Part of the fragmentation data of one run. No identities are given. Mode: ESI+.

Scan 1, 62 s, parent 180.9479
61.9953 | 7,
96.9374 | 7,
97.9689 | 14,
100.9563 | 6,
101.0018 | 100,
101.0303 | 7,
101.0503 | 6,
102.0046 | 7,
102.9983 | 22,
112.9564 | 8,
114.9856 | 8,
117.9952 | 7,
134.9550 | 8,
134.9758 | 6,
136.9997 | 8,
141.0056 | 6,
141.9582 | 8,
144.9872 | 7,
150.9477 | 6,
158.9995 | 8,
159.9726 | 8,
162.9717 | 27,
164.9660 | 5,
165.9099 | 9,
178.9521 | 6

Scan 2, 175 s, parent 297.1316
101.0012 | 28,
105.0059 | 13,
109.0629 | 10,
146.0340 | 9,
149.0779 | 10,
162.0536 | 9,
162.0942 | 9,
167.9749 | 13,
168.8376 | 11,
169.0497 | 9,
174.0917 | 11,
181.0858 | 9,
197.1158 | 11,
206.0251 | 10,
219.0977 | 100,
220.0997 | 24,
221.1023 | 11,
228.0660 | 10,
235.1539 | 9,
236.9979 | 9,
237.1094 | 18,
239.0997 | 9,
257.2433 | 11,
268.1437 | 9,
277.1649 | 11,
280.1719 | 10,
295.1477 | 21,
297.1344 | 39

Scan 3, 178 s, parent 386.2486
100.1112 | 8,
126.0700 | 6,
138.0922 | 6,
154.1185 | 7,
180.0613 | 6,
186.1527 | 7,
188.0508 | 29,
205.0750 | 10,
213.1605 | 7,
227.0359 | 7,
235.1872 | 6,
243.9390 | 6,
248.9037 | 6,
275.0942 | 8,
291.0392 | 6,
309.1633 | 9,
345.0543 | 8,
354.2203 | 10,
354.7167 | 6,
357.0959 | 6,
367.1539 | 8,
370.2266 | 21,
370.7430 | 10,
371.2347 | 7,
383.1840 | 6,
384.1651 | 6,
384.2053 | 17,
386.2437 | 100

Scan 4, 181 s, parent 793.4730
193.0845 | 12,
208.1243 | 12,
243.0942 | 10,
245.1186 | 10,
265.1371 | 10,
300.2829 | 12,
337.1620 | 10,
364.1945 | 11,
401.1798 | 11,
407.2064 | 17,
410.2413 | 9,
415.1541 | 11,
425.2437 | 13,
436.8887 | 11,
449.2223 | 10,
464.2501 | 10,
466.1690 | 10,
482.1001 | 10,
508.8126 | 11,
561.9656 | 13,
638.5299 | 12,
651.3433 | 10,
687.1205 | 12,
691.3723 | 11,
751.7496 | 10,
756.4118 | 10,
767.2783 | 16,
793.4636 | 100

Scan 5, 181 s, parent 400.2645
100.1101 | 5,
114.1257 | 19,
137.1068 | 4,
138.0911 | 7,
154.1221 | 8,
170.1151 | 18,
186.0800 | 4,
186.1504 | 13,
188.0513 | 22,
190.0460 | 4,
205.0793 | 5,
213.0518 | 4,
229.1100 | 3,
230.9454 | 4,
241.1847 | 5,
252.7178 | 4,
269.1189 | 3,
281.0705 | 4,
298.2205 | 4,
326.6754 | 3,
356.1751 | 9,
365.1713 | 4,
368.2349 | 4,
368.7267 | 5,
372.2864 | 4,
383.0950 | 4,
384.2429 | 8,
400.2593 | 100

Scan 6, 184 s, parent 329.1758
115.0902 | 6,
135.0405 | 7,
142.1112 | 6,
149.0981 | 5,
157.1005 | 6,
163.0769 | 11,
181.1240 | 5,
189.0956 | 7,
193.1039 | 5,
196.0730 | 6,
219.1022 | 6,
225.2432 | 5,
237.1235 | 6,
249.1048 | 5,
249.1833 | 7,
260.1296 | 6,
267.1114 | 6,
280.1684 | 5,
285.1611 | 6,
285.2754 | 5,
287.1206 | 6,
289.0960 | 5,
297.1285 | 5,
299.1493 | 5,
311.1637 | 7,
313.1541 | 5,
327.1497 | 9,
329.1710 | 100

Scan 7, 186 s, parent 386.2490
100.1095 | 4,
124.0733 | 2,
138.0891 | 4,
154.1199 | 2,
170.1158 | 7,
171.1185 | 2,
185.1637 | 7,
186.1474 | 2,
186.1680 | 2,
188.0511 | 19,
189.0545 | 2,
190.0445 | 2,
199.1798 | 2,
204.1607 | 1,
205.0779 | 23,
213.1592 | 7,
214.1610 | 3,
227.1739 | 4,
280.1714 | 3,
354.2151 | 3,
358.2631 | 2,
365.0647 | 1,
370.2323 | 13,
370.7334 | 10,
371.1799 | 2,
374.1870 | 4,
384.2723 | 2,
386.2442 | 100

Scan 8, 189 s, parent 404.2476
100.1122 | 8,
101.1124 | 6,
114.1261 | 17,
138.0937 | 8,
154.1222 | 7,
170.1181 | 14,
171.1142 | 7,
186.1497 | 8,
188.0524 | 24,
190.0473 | 8,
205.0782 | 5,
293.1895 | 8,
325.0976 | 7,
328.2244 | 6,
341.2215 | 8,
361.2456 | 6,
385.1667 | 6,
385.1941 | 6,
385.7469 | 7,
387.1752 | 6,
394.1389 | 6,
400.7585 | 9,
400.8505 | 7,
401.2052 | 7,
401.2633 | 56,
401.7639 | 33,
402.2567 | 10,
404.2434 | 100

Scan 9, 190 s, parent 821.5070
356.1788 | 1,
364.1754 | 1,
373.4599 | 1,
377.2041 | 1,
401.1013 | 1,
407.2033 | 1,
409.1213 | 1,
412.7203 | 1,
423.1960 | 1,
438.8920 | 1,
439.5010 | 1,
451.1776 | 1,
466.1819 | 1,
472.2134 | 1,
489.1662 | 1,
517.3922 | 1,
581.3167 | 1,
679.1818 | 1,
690.3606 | 1,
742.5334 | 1,
748.4029 | 1,
749.4056 | 2,
750.3896 | 2,
751.4028 | 1,
764.4245 | 1,
795.4200 | 1,
796.4510 | 1,
821.4961 | 100

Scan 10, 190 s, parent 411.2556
114.1273 | 10,
115.1298 | 3,
142.0826 | 2,
151.0772 | 2,
155.0292 | 2,
169.1350 | 2,
177.0851 | 2,
188.0534 | 2,
203.0803 | 2,
207.0990 | 2,
247.0388 | 2,
278.0369 | 2,
279.1299 | 2,
299.9588 | 2,
303.0692 | 2,
304.1027 | 2,
304.2068 | 2,
350.1158 | 2,
357.1148 | 2,
362.1273 | 2,
375.2146 | 3,
388.8902 | 2,
396.1763 | 2,
408.2557 | 2,
408.7784 | 2,
409.1583 | 2,
409.2114 | 3,
411.2503 | 100

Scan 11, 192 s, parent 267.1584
98.9741 | 27,
102.0591 | 27,
123.1152 | 100,
133.0310 | 28,
133.1045 | 34,
139.0737 | 24,
165.0928 | 25,
187.0648 | 26,
191.0619 | 37,
191.1065 | 62,
194.0702 | 26,
205.1059 | 30,
207.1328 | 24,
215.1816 | 24,
221.1189 | 27,
222.0699 | 28,
224.0557 | 24,
224.1030 | 29,
225.9874 | 30,
230.0901 | 24,
233.1129 | 26,
233.8429 | 26,
243.0413 | 24,
249.1449 | 32,
251.2022 | 42,
264.0945 | 31,
265.1049 | 25,
265.1377 | 73

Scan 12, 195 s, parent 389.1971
100.1108 | 66,
137.1161 | 33,
151.0760 | 31,
170.1163 | 42,
188.0182 | 35,
188.0505 | 43,
199.0793 | 33,
200.0325 | 33,
205.0745 | 44,
219.0932 | 32,
227.1728 | 59,
233.1079 | 38,
233.1420 | 30,
242.1486 | 33,
245.1145 | 34,
285.1524 | 47,
297.1421 | 43,
309.0915 | 32,
313.1447 | 32,
329.2057 | 32,
343.1487 | 95,
345.1731 | 38,
371.1838 | 100,
373.2028 | 46,
377.2396 | 35,
387.1735 | 60,
387.2214 | 42,
387.2455 | 36

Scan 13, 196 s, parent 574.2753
159.1502 | 21,
163.1092 | 20,
184.0735 | 18,
267.1568 | 32,
269.1515 | 23,
271.0552 | 20,
291.7051 | 19,
331.1950 | 29,
333.1610 | 29,
334.1690 | 28,
351.6555 | 19,
387.2668 | 26,
400.2565 | 22,
424.1812 | 19,
432.2870 | 23,
440.1825 | 26,
456.2579 | 30,
457.2646 | 19,
468.2233 | 27,
474.2931 | 35,
493.2642 | 29,
504.1181 | 21,
510.2689 | 100,
511.2723 | 28,
513.2714 | 19,
527.7842 | 26,
555.3370 | 28,
572.3747 | 23

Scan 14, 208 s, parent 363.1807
153.0501 | 7,
165.0505 | 20,
169.0984 | 5,
175.0743 | 8,
199.0708 | 9,
205.0815 | 34,
206.0877 | 8,
215.1044 | 6,
219.0995 | 10,
245.1114 | 22,
246.1172 | 4,
259.1289 | 7,
277.1013 | 7,
285.1907 | 4,
299.1233 | 13,
317.1344 | 100,
318.1370 | 21,
329.1685 | 13,
330.1740 | 5,
361.1984 | 5,
363.1761 | 18

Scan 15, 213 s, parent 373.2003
162.0685 | 12,
171.1165 | 12,
189.0830 | 15,
191.0649 | 22,
199.0286 | 12,
200.0576 | 12,
209.1447 | 12,
214.9178 | 11,
219.0547 | 13,
229.0646 | 18,
229.1165 | 39,
234.0955 | 11,
245.1135 | 12,
245.1838 | 13,
247.1418 | 11,
249.1076 | 11,
257.1101 | 12,
261.1028 | 11,
273.1893 | 27,
286.1546 | 30,
293.1292 | 17,
294.0381 | 13,
327.1538 | 27,
332.8810 | 15,
355.1823 | 17,
356.1972 | 11,
371.1830 | 34,
373.1968 | 100

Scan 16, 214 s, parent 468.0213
130.0884 | 10,
135.0295 | 18,
136.0647 | 11,
138.0616 | 10,
153.0505 | 10,
172.0255 | 15,
209.0845 | 11,
226.0563 | 14,
288.1129 | 12,
338.0239 | 14,
340.8266 | 12,
354.0220 | 12,
355.0378 | 15,
368.0414 | 46,
369.0541 | 11,
370.0364 | 29,
374.0923 | 14,
390.0003 | 10,
404.0099 | 26,
406.0133 | 13,
409.7697 | 12,
413.2040 | 11,
432.0374 | 95,
433.0417 | 17,
434.0373 | 71,
435.0406 | 13,
466.2145 | 10,
468.0147 | 100

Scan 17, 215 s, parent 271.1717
105.0693 | 69,
117.0646 | 72,
129.0711 | 69,
139.0081 | 98,
141.0194 | 81,
143.0546 | 89,
145.1021 | 67,
151.0013 | 84,
157.0979 | 69,
159.1141 | 78,
161.1326 | 86,
165.0699 | 64,
169.1065 | 84,
171.0299 | 66,
171.1106 | 69,
173.0139 | 69,
177.0665 | 75,
191.0818 | 66,
192.1397 | 98,
192.9352 | 66,
203.1066 | 70,
221.0893 | 100,
229.0708 | 66,
231.1814 | 88,
231.2600 | 70,
232.0992 | 94,
237.1664 | 70,
255.1686 | 83

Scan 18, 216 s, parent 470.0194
135.0266 | 9,
167.1066 | 5,
171.0201 | 13,
226.0485 | 5,
251.1287 | 6,
265.1371 | 8,
330.1164 | 5,
354.0210 | 5,
356.0252 | 7,
368.0401 | 20,
369.0489 | 9,
370.0340 | 9,
371.0407 | 7,
372.0333 | 6,
374.0842 | 6,
396.0607 | 5,
404.0275 | 6,
405.0213 | 9,
406.0150 | 7,
427.7964 | 6,
432.0398 | 77,
433.0439 | 21,
434.0378 | 61,
435.0396 | 5,
436.0414 | 9,
468.0143 | 65,
468.2125 | 6,
470.0134 | 100

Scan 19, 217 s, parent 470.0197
207.0087 | 6,
226.0464 | 11,
227.0522 | 6,
245.0748 | 7,
246.0651 | 6,
260.0900 | 8,
287.1608 | 5,
310.0833 | 7,
312.0712 | 5,
325.9957 | 5,
354.0202 | 31,
356.0202 | 13,
368.0405 | 31,
370.0405 | 20,
371.0296 | 5,
376.0757 | 6,
382.0428 | 7,
391.1795 | 6,
404.0191 | 13,
406.0173 | 14,
408.0072 | 7,
432.0387 | 98,
433.0445 | 19,
434.0355 | 99,
435.0384 | 21,
436.0331 | 20,
468.0171 | 100,
468.0830 | 6

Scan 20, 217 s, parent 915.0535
204.0810 | 8,
310.1193 | 7,
354.0214 | 9,
356.0179 | 16,
358.0253 | 8,
362.0854 | 7,
368.0378 | 33,
369.0443 | 11,
370.0428 | 25,
383.0441 | 11,
394.1199 | 7,
405.1332 | 8,
432.0396 | 39,
433.0446 | 12,
434.0387 | 44,
435.0424 | 13,
436.0275 | 7,
467.8161 | 7,
467.9495 | 7,
468.0170 | 90,
469.0133 | 17,
470.0134 | 100,
471.0133 | 20,
472.0050 | 38,
473.0151 | 9,
646.7438 | 7,
715.3536 | 8,
829.0879 | 7

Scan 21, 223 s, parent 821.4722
135.0753 | 74,
137.0580 | 77,
165.0470 | 64,
171.0769 | 64,
193.0764 | 72,
201.0531 | 84,
215.1022 | 69,
224.9775 | 80,
256.1436 | 70,
316.3725 | 100,
333.1759 | 66,
360.2234 | 64,
361.2343 | 77,
380.1830 | 67,
412.9674 | 75,
418.1853 | 64,
426.1312 | 66,
429.9608 | 70,
434.0444 | 67,
451.2499 | 64,
472.0106 | 74,
472.1577 | 62,
538.3819 | 70,
562.3342 | 62,
589.1776 | 66,
642.2527 | 67,
732.2542 | 74,
798.3909 | 70

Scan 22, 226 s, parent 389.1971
136.0438 | 11,
151.0371 | 22,
179.0659 | 14,
189.0883 | 10,
191.0658 | 43,
192.0703 | 11,
193.0822 | 12,
199.0712 | 22,
205.0837 | 15,
208.1034 | 10,
227.0980 | 9,
231.0973 | 34,
232.0992 | 11,
245.1133 | 47,
246.1176 | 15,
263.0817 | 13,
265.0950 | 9,
285.1443 | 28,
325.1371 | 30,
326.1388 | 10,
338.9955 | 9,
343.1484 | 100,
344.1550 | 23,
345.1636 | 17,
351.1891 | 12,
353.1686 | 10,
355.1890 | 16,
387.1774 | 12

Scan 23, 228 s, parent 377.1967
126.9274 | 1,
135.0543 | 2,
145.0662 | 2,
146.1084 | 2,
161.0972 | 1,
169.0455 | 1,
194.0939 | 2,
196.1193 | 2,
199.0555 | 2,
207.0261 | 2,
225.0908 | 2,
237.1020 | 1,
241.1308 | 2,
248.1382 | 2,
257.1894 | 2,
261.1562 | 2,
270.8817 | 2,
275.2066 | 2,
298.8912 | 2,
301.2149 | 1,
311.7129 | 2,
325.6834 | 2,
357.8713 | 1,
360.2133 | 1,
366.7744 | 2,
374.1992 | 2,
375.2128 | 21,
377.1925 | 100

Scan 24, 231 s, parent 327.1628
125.0929 | 2,
135.0824 | 2,
137.0936 | 2,
139.0760 | 2,
147.1098 | 2,
149.0549 | 3,
151.1112 | 2,
161.1298 | 3,
163.1090 | 2,
202.1406 | 2,
233.1503 | 5,
235.2053 | 2,
251.1261 | 2,
251.1653 | 3,
261.1862 | 2,
268.1190 | 2,
275.1930 | 2,
277.1743 | 2,
285.2740 | 2,
287.1533 | 2,
297.1477 | 21,
298.1452 | 3,
298.9409 | 2,
309.1574 | 2,
309.2104 | 2,
319.2033 | 2,
325.1917 | 3,
327.1585 | 100

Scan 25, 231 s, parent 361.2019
119.0915 | 29,
133.0607 | 26,
135.0981 | 25,
145.0971 | 23,
157.0953 | 27,
165.0543 | 26,
165.0876 | 25,
167.9152 | 27,
169.9148 | 29,
180.0717 | 31,
185.0928 | 28,
190.1281 | 23,
191.0649 | 25,
199.0651 | 24,
200.1139 | 23,
209.0842 | 28,
214.1045 | 25,
219.1048 | 24,
219.1667 | 27,
237.1599 | 23,
245.8761 | 31,
291.1544 | 23,
297.1761 | 28,
312.9189 | 25,
343.1930 | 24,
351.2037 | 34,
359.1710 | 24,
359.2139 | 100

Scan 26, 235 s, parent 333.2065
117.0607 | 13,
125.0551 | 17,
139.0291 | 15,
143.0817 | 18,
148.0817 | 13,
149.0933 | 22,
158.1073 | 13,
163.1066 | 13,
179.1098 | 16,
183.0784 | 13,
193.0954 | 14,
197.1299 | 15,
215.1456 | 13,
253.1576 | 20,
253.1893 | 13,
255.1686 | 16,
260.1823 | 14,
268.1367 | 14,
273.1613 | 16,
289.2171 | 20,
297.1821 | 20,
299.2010 | 27,
313.1761 | 26,
315.1990 | 20,
317.2142 | 16,
321.1742 | 13,
331.1874 | 100,
331.2929 | 15

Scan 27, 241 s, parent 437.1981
115.0390 | 7,
121.0590 | 7,
133.1023 | 7,
153.1282 | 9,
197.0933 | 10,
205.0719 | 7,
207.1378 | 8,
227.0601 | 7,
235.0653 | 7,
249.1075 | 7,
274.0950 | 7,
290.0894 | 7,
309.0725 | 7,
309.1250 | 9,
345.2357 | 8,
352.0299 | 7,
358.1764 | 13,
361.1987 | 13,
375.1814 | 7,
376.1845 | 7,
401.4364 | 7,
401.9669 | 7,
403.2080 | 8,
414.1937 | 7,
434.7241 | 8,
435.2724 | 16,
435.3033 | 7,
437.1918 | 100

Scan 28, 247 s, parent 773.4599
219.0665 | 5,
251.1583 | 7,
267.1299 | 7,
273.1421 | 100,
274.1453 | 15,
285.0969 | 6,
285.1354 | 8,
303.1503 | 6,
315.0811 | 8,
322.1440 | 6,
340.1689 | 5,
355.0637 | 4,
437.1921 | 30,
438.1988 | 6,
448.2443 | 10,
465.2457 | 8,
477.2596 | 6,
495.3025 | 8,
523.2979 | 26,
524.2955 | 7,
525.2974 | 4,
530.2847 | 6,
531.2950 | 8,
549.3110 | 13,
551.2561 | 4,
657.3148 | 4,
769.4072 | 5,
773.4524 | 81

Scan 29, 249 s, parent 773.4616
235.0953 | 5,
251.1613 | 5,
253.1115 | 5,
267.1269 | 10,
273.1420 | 100,
274.1456 | 28,
275.1458 | 4,
285.1334 | 15,
303.1319 | 4,
437.1924 | 13,
447.2467 | 7,
448.2456 | 6,
477.2505 | 7,
517.2780 | 4,
519.2704 | 4,
523.2963 | 14,
524.2975 | 6,
531.3068 | 6,
533.2587 | 4,
549.3038 | 14

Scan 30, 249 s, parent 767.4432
100.9721 | 9,
154.1233 | 8,
273.1408 | 47,
274.1449 | 24,
285.1312 | 11,
289.1154 | 9,
290.1261 | 10,
311.2535 | 25,
311.3470 | 9,
367.2465 | 9,
373.1632 | 10,
375.1383 | 12,
404.2639 | 9,
416.1679 | 8,
437.1955 | 10,
438.1911 | 12,
495.3048 | 14,
517.2035 | 11,
517.2784 | 100,
518.2787 | 32,
523.2913 | 10,
536.3504 | 8,
537.2700 | 35,
538.2621 | 11,
540.2682 | 13,
541.2590 | 10,
763.4101 | 10,
767.4355 | 79

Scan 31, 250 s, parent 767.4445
161.1349 | 10,
212.9816 | 10,
273.1413 | 53,
285.1436 | 10,
286.1405 | 11,
289.1153 | 11,
308.0927 | 10,
311.2598 | 21,
312.2563 | 23,
313.1194 | 10,
326.1749 | 10,
331.2196 | 10,
332.1004 | 10,
359.1065 | 10,
393.1567 | 10,
401.2200 | 16,
483.0259 | 10,
501.2344 | 9,
517.2795 | 100,
518.2839 | 18,
519.2608 | 10,
519.2948 | 13,
523.2966 | 33,
537.1497 | 12,
537.2654 | 26,
538.2673 | 26,
539.2651 | 16,
767.4355 | 50

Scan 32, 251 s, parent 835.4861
114.1310 | 11,
182.1203 | 9,
185.0954 | 10,
240.1237 | 9,
242.0954 | 11,
251.1493 | 12,
273.1383 | 46,
274.1481 | 9,
303.1490 | 17,
304.0153 | 10,
337.1759 | 11,
347.1605 | 9,
355.2208 | 8,
395.1826 | 11,
451.2415 | 10,
453.1277 | 9,
495.2973 | 17,
497.2985 | 10,
523.2899 | 13,
571.0505 | 10,
603.3673 | 9,
605.3365 | 19,
609.3565 | 10,
653.4364 | 8,
664.8008 | 10,
676.7291 | 10,
833.0112 | 10,
835.4766 | 100

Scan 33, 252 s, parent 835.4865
188.0541 | 6,
205.0802 | 5,
211.0343 | 7,
235.1045 | 6,
254.0798 | 7,
267.1369 | 7,
273.1422 | 8,
285.1528 | 5,
307.1112 | 5,
366.8462 | 7,
404.2560 | 5,
409.1732 | 6,
437.1855 | 10,
466.2113 | 6,
473.5415 | 7,
493.2221 | 6,
495.3052 | 10,
505.2578 | 6,
511.1716 | 6,
517.2729 | 6,
554.2394 | 8,
561.2290 | 5,
605.3292 | 8,
611.3541 | 6,
612.2740 | 6,
767.4219 | 7,
773.3649 | 7,
835.4748 | 100

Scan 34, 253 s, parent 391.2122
119.0872 | 9,
135.0765 | 11,
147.0384 | 12,
150.0627 | 10,
151.0366 | 17,
166.0613 | 8,
191.0662 | 100,
223.1300 | 12,
230.1232 | 12,
235.0985 | 9,
244.2062 | 9,
245.1136 | 51,
246.1163 | 12,
247.1260 | 32,
248.1356 | 11,
253.1132 | 11,
285.1285 | 12,
303.1216 | 20,
303.1487 | 12,
334.1528 | 9,
335.1155 | 9,
345.1400 | 23,
355.1881 | 11,
357.2027 | 13,
363.1476 | 11,
375.2152 | 10,
389.1883 | 24,
389.2317 | 22

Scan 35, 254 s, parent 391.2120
107.0511 | 15,
135.0751 | 26,
151.0366 | 37,
152.0475 | 12,
166.0577 | 15,
191.0668 | 100,
192.0699 | 29,
207.0666 | 11,
230.1302 | 11,
241.0731 | 12,
245.1135 | 34,
247.1292 | 21,
262.1058 | 18,
273.1422 | 19,
283.0876 | 12,
285.1453 | 22,
287.1499 | 17,
303.1197 | 35,
343.1519 | 12,
345.1436 | 37,
355.1894 | 16,
357.2041 | 26,
359.2175 | 13,
373.2034 | 14,
375.2139 | 16,
389.1900 | 21,
389.2248 | 22,
391.2081 | 50

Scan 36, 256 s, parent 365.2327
103.9600 | 12,
119.0504 | 10,
127.0709 | 12,
131.0869 | 11,
137.0858 | 10,
143.0879 | 10,
150.0636 | 10,
165.0903 | 12,
170.1044 | 10,
177.1221 | 11,
201.1234 | 11,
220.1226 | 11,
221.1485 | 10,
223.1747 | 12,
242.1207 | 10,
247.1269 | 11,
251.1608 | 53,
269.1743 | 10,
285.1390 | 15,
293.2402 | 10,
305.1353 | 19,
331.1985 | 17,
347.2242 | 15,
349.1108 | 10,
349.9928 | 11,
353.1313 | 11,
363.2558 | 19,
365.2277 | 100

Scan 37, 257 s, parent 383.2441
143.0640 | 25,
156.0372 | 50,
169.0485 | 46,
171.0375 | 22,
190.9495 | 26,
225.1103 | 40,
230.1503 | 24,
233.0855 | 24,
240.1300 | 100,
243.1187 | 23,
255.1182 | 73,
257.1360 | 22,
267.1284 | 24,
268.1660 | 31,
269.1352 | 41,
272.1158 | 24,
273.1439 | 22,
281.1331 | 86,
283.1123 | 24,
309.1648 | 69,
309.1968 | 27,
327.0313 | 27,
345.1279 | 30,
365.2272 | 95,
366.2006 | 29,
366.2354 | 34,
381.1608 | 22,
381.2238 | 35

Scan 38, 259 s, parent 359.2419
141.0691 | 4,
147.1207 | 7,
187.0670 | 4,
203.0901 | 5,
207.0719 | 5,
219.8925 | 6,
230.1356 | 4,
232.1448 | 4,
235.0958 | 5,
237.1725 | 6,
241.1215 | 5,
246.1200 | 4,
277.1946 | 4,
279.2031 | 6,
288.0995 | 5,
301.1355 | 4,
319.1504 | 4,
321.0056 | 4,
321.1305 | 4,
326.2476 | 5,
328.2712 | 4,
330.0984 | 4,
339.2027 | 4,
341.2384 | 5,
344.1197 | 6,
345.0915 | 4,
357.2028 | 47,
359.2382 | 100

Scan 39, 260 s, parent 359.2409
96.9981 | 6,
105.0670 | 5,
115.0325 | 5,
117.0910 | 5,
119.0808 | 4,
137.0719 | 5,
137.1301 | 4,
167.0011 | 4,
189.0666 | 4,
191.0708 | 5,
193.0651 | 5,
217.1180 | 5,
235.0285 | 4,
251.1589 | 5,
273.1378 | 5,
279.0891 | 6,
281.1566 | 5,
281.1887 | 5,
291.9942 | 5,
296.1823 | 4,
305.6736 | 5,
324.1155 | 5,
332.1229 | 5,
340.0041 | 5,
342.0992 | 4,
344.2314 | 11,
357.2025 | 68,
359.2357 | 100

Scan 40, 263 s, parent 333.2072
119.0460 | 4,
122.0639 | 3,
135.0900 | 4,
140.1461 | 3,
149.1311 | 3,
155.1059 | 3,
175.1096 | 3,
187.1133 | 4,
189.1215 | 4,
190.1474 | 3,
193.1211 | 3,
216.1833 | 3,
218.1249 | 4,
219.1339 | 5,
237.0926 | 3,
247.1356 | 3,
248.1223 | 3,
257.1491 | 3,
257.1891 | 3,
269.1611 | 3,
279.1743 | 4,
303.1383 | 6,
313.1432 | 4,
315.1947 | 4,
317.1265 | 3,
317.2090 | 5,
331.1858 | 9,
333.2023 | 100

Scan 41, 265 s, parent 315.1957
133.0332 | 5,
145.0683 | 6,
145.1043 | 7,
157.1002 | 9,
161.0995 | 5,
163.1116 | 5,
173.1040 | 5,
175.1513 | 6,
187.1429 | 6,
195.1391 | 5,
201.1555 | 6,
215.1834 | 6,
232.0231 | 5,
242.1743 | 5,
264.1913 | 6,
267.1222 | 7,
271.1664 | 5,
277.2122 | 7,
279.1794 | 6,
282.1437 | 5,
285.1323 | 19,
297.1789 | 25,
298.1820 | 10,
299.2010 | 11,
303.1432 | 7,
305.1062 | 6,
313.3380 | 6,
315.1924 | 100

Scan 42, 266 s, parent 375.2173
189.0921 | 8,
191.0642 | 8,
193.0802 | 16,
207.1346 | 8,
219.0959 | 6,
220.1076 | 7,
227.0237 | 6,
229.0676 | 8,
229.1205 | 7,
230.1615 | 11,
233.1085 | 12,
235.2071 | 7,
244.1056 | 11,
247.0926 | 8,
248.1367 | 8,
269.1547 | 7,
288.1682 | 20,
289.1750 | 12,
295.1883 | 16,
296.1852 | 8,
321.7330 | 7,
327.1531 | 11,
329.1696 | 28,
331.1475 | 7,
357.1294 | 7,
357.2043 | 13,
373.1949 | 34,
375.2144 | 100

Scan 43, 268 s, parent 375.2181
105.0689 | 14,
115.0538 | 15,
141.0760 | 15,
145.0996 | 14,
159.0824 | 14,
172.1117 | 17,
178.1327 | 15,
181.0802 | 36,
193.0812 | 41,
211.0778 | 15,
230.1172 | 15,
233.1167 | 35,
237.1600 | 14,
285.1035 | 23,
288.1619 | 46,
289.1733 | 22,
295.1888 | 54,
295.9663 | 15,
323.0734 | 14,
329.1689 | 34,
331.1568 | 16,
342.2185 | 15,
349.1692 | 28,
349.3562 | 16,
357.2055 | 19,
360.2243 | 20,
373.1938 | 100,
373.3135 | 21

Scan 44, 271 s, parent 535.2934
135.0867 | 6,
137.0602 | 5,
151.1138 | 4,
167.0422 | 6,
184.0816 | 4,
203.0956 | 4,
217.0681 | 4,
251.1624 | 4,
275.0348 | 4,
303.1350 | 4,
307.0775 | 6,
307.2240 | 4,
311.2567 | 4,
329.9536 | 4,
354.8727 | 4,
367.1822 | 4,
370.8527 | 4,
383.3092 | 4,
418.7386 | 5,
425.2231 | 5,
444.1783 | 5,
474.8770 | 4,
502.2831 | 4,
516.5232 | 5,
523.3126 | 4,
532.2060 | 4,
532.3062 | 5,
535.2859 | 100

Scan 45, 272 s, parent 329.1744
151.0403 | 6,
173.1341 | 5,
183.1160 | 5,
196.0883 | 5,
205.9418 | 5,
215.0965 | 7,
219.1330 | 8,
235.2053 | 6,
239.0795 | 5,
248.1503 | 6,
251.1593 | 73,
251.8165 | 5,
252.1644 | 11,
253.1355 | 7,
253.1986 | 6,
263.0441 | 5,
275.2007 | 6,
276.1315 | 5,
277.2240 | 6,
285.1336 | 5,
287.0990 | 7,
295.2475 | 5,
295.2749 | 6,
304.1424 | 5,
305.1100 | 8,
313.1420 | 6,
327.2296 | 7,
329.1697 | 100

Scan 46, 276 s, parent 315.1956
127.0756 | 1,
133.1003 | 1,
146.8431 | 1,
151.1114 | 2,
154.9970 | 1,
171.1356 | 1,
183.1324 | 1,
185.0741 | 1,
191.0708 | 1,
197.1279 | 1,
209.0828 | 2,
215.0985 | 2,
221.8387 | 1,
232.0582 | 1,
245.1069 | 2,
245.1436 | 1,
247.1264 | 1,
253.1641 | 1,
273.1410 | 2,
274.1114 | 1,
275.1970 | 3,
285.1305 | 1,
293.2199 | 1,
294.9607 | 1,
297.1810 | 14,
298.1827 | 2,
313.1745 | 8,
315.1917 | 100

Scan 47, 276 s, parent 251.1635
109.1026 | 6,
123.0379 | 8,
123.0777 | 5,
131.0823 | 5,
132.0846 | 7,
138.0172 | 5,
139.0715 | 6,
145.0613 | 8,
151.0062 | 5,
153.1292 | 6,
167.0448 | 7,
167.1001 | 5,
184.9651 | 8,
190.1063 | 5,
193.1924 | 5,
202.9930 | 6,
208.1243 | 6,
217.1238 | 6,
218.2074 | 7,
220.1788 | 6,
227.0943 | 9,
233.1162 | 6,
233.1891 | 7,
235.0987 | 6,
245.1044 | 13,
249.1127 | 13,
249.1862 | 10,
251.1596 | 100

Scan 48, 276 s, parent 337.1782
128.0691 | 33,
141.0785 | 30,
142.0732 | 27,
155.0168 | 27,
166.0815 | 32,
171.1367 | 29,
183.1152 | 32,
188.0537 | 27,
195.1382 | 29,
199.0648 | 35,
201.1297 | 27,
205.1174 | 33,
209.0798 | 67,
215.1049 | 27,
239.0921 | 30,
245.1062 | 59,
255.0930 | 33,
255.1363 | 34,
258.2757 | 30,
258.9190 | 29,
263.1139 | 100,
273.1027 | 27,
286.1332 | 43,
291.1101 | 32,
317.9070 | 29,
331.2275 | 30,
335.2178 | 78,
335.2715 | 29

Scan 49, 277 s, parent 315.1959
125.0574 | 1,
153.1261 | 3,
155.1022 | 1,
171.1368 | 7,
172.1372 | 2,
174.0575 | 1,
199.1103 | 1,
209.0812 | 2,
215.1025 | 5,
216.1075 | 2,
226.1222 | 1,
227.0964 | 2,
230.0993 | 1,
239.1752 | 1,
245.1079 | 2,
263.1163 | 1,
268.1261 | 2,
275.1979 | 2,
276.1319 | 2,
284.1773 | 2,
284.2677 | 1,
293.1851 | 2,
295.1624 | 1,
297.1826 | 12,
298.1836 | 3,
299.1921 | 2,
313.1741 | 6,
315.1917 | 100

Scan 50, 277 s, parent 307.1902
59.0228 | 10,
105.0700 | 9,
107.0466 | 24,
119.0885 | 11,
135.0428 | 9,
145.0638 | 10,
161.1285 | 10,
178.0918 | 11,
206.1256 | 100,
207.0973 | 47,
207.1257 | 19,
208.1023 | 17,
209.1115 | 13,
238.1272 | 15,
247.1315 | 28,
263.1204 | 10,
266.0828 | 20,
267.0832 | 13,
267.1035 | 11,
267.1334 | 15,
268.1249 | 9,
271.1635 | 10,
282.0940 | 10,
284.0918 | 18,
285.0960 | 10,
286.0990 | 11,
286.1290 | 11,
291.1971 | 18

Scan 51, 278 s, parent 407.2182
100.1340 | 9,
139.1070 | 9,
157.0132 | 8,
171.1185 | 10,
194.1120 | 9,
213.1070 | 12,
215.1008 | 100,
216.1007 | 17,
217.1063 | 21,
225.0670 | 10,
231.1239 | 11,
233.1358 | 10,
252.9900 | 8,
267.1536 | 9,
273.1383 | 23,
274.1444 | 10,
291.2378 | 10,
293.1775 | 11,
311.1615 | 9,
318.2869 | 9,
329.1659 | 10,
331.1575 | 12,
365.0940 | 9,
365.1904 | 9,
387.0850 | 10,
401.2516 | 13,
405.2199 | 15,
405.2518 | 20

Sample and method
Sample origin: Cyanobacteria
Mass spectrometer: maXis
Preparation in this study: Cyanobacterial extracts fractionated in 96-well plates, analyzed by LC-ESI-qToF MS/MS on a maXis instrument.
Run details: method: LC-ESI-qToF MS/MS, maXis
Project: Cyanobacteria
